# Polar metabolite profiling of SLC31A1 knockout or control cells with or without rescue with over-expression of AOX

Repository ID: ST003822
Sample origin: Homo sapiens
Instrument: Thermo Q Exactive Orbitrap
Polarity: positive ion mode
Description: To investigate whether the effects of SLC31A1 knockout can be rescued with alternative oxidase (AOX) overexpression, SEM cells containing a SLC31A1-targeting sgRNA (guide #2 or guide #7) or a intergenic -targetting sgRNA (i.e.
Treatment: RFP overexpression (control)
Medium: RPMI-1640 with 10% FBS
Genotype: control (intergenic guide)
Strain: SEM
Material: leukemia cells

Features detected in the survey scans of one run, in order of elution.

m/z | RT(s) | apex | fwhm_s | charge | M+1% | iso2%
154.044 | 339 | 4.3e4 | 44 | - | - | -
251.095 | 339 | 4.0e4 | 44 | - | - | -
350.001 | 339 | 3.6e4 | 30 | - | - | -
254.012 | 339 | 2.8e4 | 24 | - | - | -
162.076 | 340 | 2.5e5 | 32 | - | - | -
289.091 | 340 | 2.2e5 | 21 | - | - | -
127.073 | 340 | 8.7e4 | 15 | - | - | -
119.083 | 340 | 8.7e4 | 16 | - | - | -
177.066 | 340 | 4.1e4 | 28 | - | - | -
103.955 | 340 | 3.4e4 | 65 | - | - | -
176.139 | 342 | 2.4e5 | 24 | - | - | -
306.098 | 342 | 2.3e5 | 18 | - | - | -
127.039 | 342 | 1.4e5 | 35 | - | - | -
197.092 | 342 | 8.6e4 | 27 | - | - | -
133.099 | 342 | 6.0e4 | 46 | - | - | -
305.102 | 342 | 5.9e4 | 18 | - | - | -
138.122 | 342 | 4.8e4 | 22 | - | - | -
179.064 | 342 | 3.7e4 | 37 | - | - | -
120.056 | 342 | 3.6e4 | 19 | - | - | -
90.108 | 342 | 3.3e4 | 13 | - | - | -
276.089 | 342 | 3.2e4 | 30 | - | - | -
186.089 | 342 | 3.2e4 | 28 | - | - | -
184.006 | 342 | 2.8e4 | 19 | - | - | -
120.061 | 343 | 8.0e4 | 21 | - | - | -
288.088 | 343 | 4.7e4 | 16 | - | - | -
203.175 | 343 | 4.0e4 | 87 | - | - | -
300.107 | 343 | 3.1e4 | 18 | - | - | -
513.085 | 343 | 3.0e4 | 16 | - | - | -
338.088 | 345 | 6.2e4 | 38 | - | - | -
193.159 | 345 | 5.0e4 | 59 | - | - | -
195.088 | 345 | 4.4e4 | 92 | - | - | -
681.476 | 345 | 4.1e4 | 7 | - | - | -
192.138 | 345 | 3.8e4 | 47 | - | - | -
221.092 | 345 | 3.6e4 | 9 | - | - | -
113.071 | 346 | 8.2e4 | 43 | - | - | -
134.106 | 346 | 7.1e4 | 47 | - | - | -
140.125 | 346 | 5.2e4 | 41 | - | - | -
140.071 | 346 | 4.6e4 | 78 | - | - | -
91.107 | 346 | 4.5e4 | 46 | - | - | -
141.123 | 346 | 4.1e4 | 38 | - | - | -
135.055 | 346 | 3.1e4 | 29 | - | - | -
130.159 | 348 | 3.9e5 | 29 | 1 | 11 | -
131.082 | 348 | 1.8e5 | 47 | - | - | -
275.070 | 348 | 7.3e4 | 16 | - | - | -
139.075 | 348 | 4.2e4 | 52 | - | - | -
284.041 | 348 | 4.2e4 | 66 | - | - | -
320.077 | 349 | 1.3e5 | 35 | - | - | -
300.064 | 349 | 7.4e4 | 53 | - | - | -
518.033 | 349 | 4.3e4 | 34 | - | - | -
331.001 | 349 | 4.1e4 | 9 | - | - | -
154.074 | 349 | 4.0e4 | 24 | - | - | -
178.036 | 349 | 3.3e4 | 24 | - | - | -
277.200 | 349 | 2.6e4 | 12 | - | - | -
253.082 | 350 | 1.3e5 | 22 | - | - | -
120.061 | 350 | 1.2e5 | 12 | - | - | -
210.061 | 350 | 5.7e4 | 47 | - | - | -
147.076 | 350 | 5.6e4 | 34 | - | - | -
193.143 | 350 | 5.4e4 | 93 | - | - | -
319.081 | 350 | 3.7e4 | 18 | - | - | -
337.104 | 350 | 3.6e4 | 58 | - | - | -
153.091 | 350 | 3.5e4 | 34 | - | - | -
174.112 | 350 | 3.0e4 | 24 | - | - | -
203.062 | 350 | 2.9e4 | 15 | - | - | -
225.087 | 352 | 1.9e5 | 24 | - | - | -
136.022 | 352 | 6.9e4 | 145 | - | - | -
102.027 | 352 | 6.2e4 | 10 | - | - | -
120.071 | 352 | 5.0e4 | 41 | - | - | -
80.049 | 352 | 4.7e4 | 50 | - | - | -
311.179 | 352 | 4.7e4 | 44 | - | - | -
358.123 | 352 | 3.7e4 | 29 | - | - | -
142.086 | 352 | 3.4e4 | 28 | - | - | -
364.123 | 352 | 3.4e4 | 22 | - | - | -
162.009 | 352 | 3.4e4 | 21 | - | - | -
100.112 | 353 | 3.4e5 | 117 | - | - | -
160.060 | 353 | 1.6e5 | 34 | - | - | -
190.071 | 353 | 1.3e5 | 35 | - | - | -
319.065 | 353 | 1.2e5 | 40 | - | - | -
213.160 | 353 | 8.7e4 | 168 | - | - | -
113.023 | 353 | 8.1e4 | 25 | - | - | -
663.451 | 353 | 6.4e4 | 58 | - | - | -
277.102 | 353 | 5.1e4 | 32 | - | - | -
187.181 | 353 | 4.9e4 | 93 | - | - | -
157.170 | 353 | 4.9e4 | 32 | - | - | -
498.027 | 353 | 4.4e4 | 37 | - | - | -
235.081 | 353 | 4.3e4 | 31 | - | - | -
246.097 | 353 | 4.2e4 | 58 | - | - | -
215.139 | 353 | 4.1e4 | 16 | - | - | -
145.985 | 353 | 4.0e4 | 28 | - | - | -
136.112 | 353 | 3.8e4 | 152 | - | - | -
146.980 | 355 | 2.0e5 | 98 | - | - | -
315.118 | 355 | 1.3e5 | 63 | - | - | -
134.118 | 355 | 1.2e5 | 24 | - | - | -
139.123 | 355 | 1.1e5 | 12 | - | - | -
221.092 | 355 | 4.6e4 | 28 | - | - | -
90.547 | 355 | 4.1e4 | 9 | - | - | -
352.320 | 355 | 4.1e4 | 50 | - | - | -
240.050 | 355 | 3.6e4 | 16 | - | - | -
227.139 | 355 | 3.4e4 | 47 | - | - | -
102.082 | 356 | 7.5e4 | 18 | - | - | -
159.092 | 356 | 6.6e4 | 25 | - | - | -
194.085 | 356 | 6.3e4 | 86 | - | - | -
912.005 | 356 | 6.2e4 | 41 | - | - | -
292.114 | 356 | 5.1e4 | 65 | - | - | -
205.082 | 356 | 4.5e4 | 47 | - | - | -
302.067 | 356 | 3.7e4 | 22 | - | - | -
131.034 | 356 | 3.2e4 | 24 | - | - | -
208.060 | 356 | 3.1e4 | 9 | - | - | -
142.123 | 356 | 3.0e4 | 44 | - | - | -
196.126 | 356 | 2.6e4 | 13 | - | - | -
203.093 | 358 | 5.3e4 | 15 | - | - | -
251.047 | 358 | 4.6e4 | 59 | - | - | -
202.090 | 358 | 4.4e4 | 72 | - | - | -
354.119 | 358 | 4.2e4 | 21 | - | - | -
319.093 | 358 | 4.0e4 | 58 | - | - | -
294.116 | 358 | 3.4e4 | 10 | - | - | -
185.044 | 358 | 3.1e4 | 9 | - | - | -
294.082 | 359 | 1.2e5 | 21 | - | - | -
161.092 | 359 | 9.8e4 | 37 | - | - | -
390.119 | 359 | 9.0e4 | 43 | - | - | -
318.117 | 359 | 6.7e4 | 56 | - | - | -
247.109 | 359 | 6.4e4 | 24 | - | - | -
452.928 | 359 | 5.1e4 | 22 | - | - | -
175.107 | 359 | 3.8e4 | 37 | - | - | -
152.016 | 359 | 3.7e4 | 114 | - | - | -
147.055 | 359 | 3.4e4 | 61 | - | - | -
257.084 | 359 | 2.6e4 | 16 | - | - | -
247.166 | 361 | 1.5e5 | 171 | - | - | -
122.070 | 361 | 1.3e5 | 29 | - | - | -
272.135 | 361 | 1.1e5 | 18 | - | - | -
227.212 | 361 | 5.6e4 | 41 | - | - | -
132.081 | 361 | 4.8e4 | 22 | - | - | -
160.097 | 361 | 4.6e4 | 55 | - | - | -
259.092 | 361 | 4.0e4 | 21 | - | - | -
170.060 | 361 | 3.7e4 | 15 | - | - | -
250.988 | 361 | 3.5e4 | 49 | - | - | -
205.118 | 361 | 3.3e4 | 16 | - | - | -
198.055 | 361 | 3.1e4 | 40 | - | - | -
181.097 | 361 | 3.1e4 | 19 | - | - | -
722.505 | 361 | 2.5e4 | 10 | - | - | -
576.002 | 362 | 1.3e5 | 34 | - | - | -
270.120 | 362 | 1.1e5 | 18 | - | - | -
466.906 | 362 | 9.4e4 | 27 | - | - | -
286.139 | 362 | 8.7e4 | 10 | - | - | -
229.099 | 362 | 6.8e4 | 18 | - | - | -
144.081 | 362 | 6.7e4 | 19 | - | - | -
345.086 | 362 | 6.2e4 | 55 | - | - | -
151.087 | 362 | 4.7e4 | 12 | - | - | -
211.169 | 362 | 4.1e4 | 47 | - | - | -
193.134 | 362 | 4.1e4 | 46 | - | - | -
438.123 | 362 | 3.0e4 | 6 | - | - | -
120.070 | 364 | 1.4e5 | 32 | - | - | -
146.060 | 364 | 1.1e5 | 25 | - | - | -
121.063 | 364 | 7.4e4 | 40 | - | - | -
155.075 | 364 | 6.3e4 | 21 | - | - | -
477.949 | 364 | 6.1e4 | 28 | - | - | -
228.232 | 364 | 5.0e4 | 118 | - | - | -
207.124 | 364 | 4.2e4 | 21 | - | - | -
90.547 | 364 | 4.0e4 | 15 | - | - | -
217.107 | 364 | 4.0e4 | 25 | - | - | -
846.895 | 364 | 4.0e4 | 15 | - | - | -
234.133 | 364 | 3.9e4 | 43 | - | - | -
294.054 | 364 | 3.9e4 | 56 | - | - | -
203.113 | 364 | 3.6e4 | 13 | - | - | -
172.097 | 364 | 3.4e4 | 42 | - | - | -
306.081 | 364 | 3.2e4 | 10 | - | - | -
664.454 | 364 | 2.7e4 | 16 | - | - | -
450.932 | 365 | 3.6e5 | 24 | 1 | 24 | -
155.069 | 365 | 3.6e5 | 22 | - | - | -
109.063 | 365 | 2.8e5 | 22 | - | - | -
140.044 | 365 | 1.3e5 | 22 | - | - | -
102.050 | 365 | 6.5e4 | 50 | - | - | -
185.165 | 365 | 6.0e4 | 31 | - | - | -
151.058 | 365 | 5.1e4 | 13 | - | - | -
115.050 | 365 | 4.4e4 | 75 | - | - | -
107.065 | 365 | 3.9e4 | 18 | - | - | -
182.190 | 365 | 3.8e4 | 13 | - | - | -
336.128 | 365 | 3.7e4 | 30 | - | - | -
273.108 | 365 | 3.7e4 | 21 | - | - | -
308.117 | 365 | 3.3e4 | 12 | - | - | -
154.086 | 365 | 3.0e4 | 9 | - | - | -
100.076 | 365 | 2.8e4 | 12 | - | - | -
74.060 | 367 | 2.0e5 | 40 | - | - | -
104.053 | 367 | 2.0e5 | 21 | - | - | -
137.045 | 367 | 1.3e5 | 24 | - | - | -
250.109 | 367 | 1.2e5 | 19 | - | - | -
144.085 | 367 | 7.3e4 | 34 | - | - | -
836.905 | 367 | 6.6e4 | 22 | - | - | -
296.097 | 367 | 4.5e4 | 58 | - | - | -
313.175 | 367 | 3.6e4 | 24 | - | - | -
140.034 | 367 | 3.5e4 | 7 | - | - | -
312.114 | 367 | 3.1e4 | 10 | - | - | -
482.404 | 367 | 2.8e4 | 12 | - | - | -
245.113 | 367 | 2.6e4 | 10 | - | - | -
222.093 | 368 | 6.3e4 | 27 | - | - | -
150.027 | 368 | 5.0e4 | 74 | - | - | -
240.142 | 368 | 4.9e4 | 99 | - | - | -
159.113 | 368 | 3.1e4 | 24 | - | - | -
237.196 | 368 | 2.9e4 | 18 | - | - | -
73.065 | 368 | 2.8e4 | 21 | - | - | -
184.108 | 370 | 2.4e5 | 19 | - | - | -
